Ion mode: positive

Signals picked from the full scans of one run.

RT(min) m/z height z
15.60 750.408 5.8e1 -
15.60 644.451 4.7e1 -
15.60 850.569 4.5e1 -
15.61 625.438 1.0e2 -
15.61 836.540 9.7e1 -
15.61 643.456 8.6e1 -
15.61 587.465 6.3e1 -
15.61 893.563 5.6e1 -
15.62 823.517 1.6e2 -
15.62 807.499 7.9e1 -
15.62 391.284 5.0e1 -
15.62 725.482 4.3e1 -
15.62 596.466 4.2e1 -
15.63 597.480 1.1e2 -
15.63 980.615 9.6e1 -
15.63 503.358 5.5e1 -
15.64 764.487 5.6e1 -
15.64 693.428 5.5e1 -
15.64 688.438 5.4e1 -
15.64 720.440 4.9e1 -
15.64 821.475 8.7e1 -
15.64 964.612 7.8e1 -
15.64 728.470 7.3e1 -
15.64 691.410 7.2e1 -
15.64 740.515 5.8e1 -
15.64 772.485 4.5e1 -
15.64 711.368 4.0e1 -
15.64 229.139 3.9e1 -
15.64 686.435 3.9e1 -
15.65 723.342 1.2e2 -
15.65 806.510 8.3e1 -
15.65 674.439 7.7e1 -
15.65 762.491 7.5e1 -
15.65 791.490 6.3e1 -
15.65 529.387 5.8e1 -
15.65 681.397 4.4e1 1
15.66 503.370 1.1e2 -
15.66 717.408 1.1e2 -
15.66 842.549 7.3e1 -
15.66 981.617 5.5e1 -
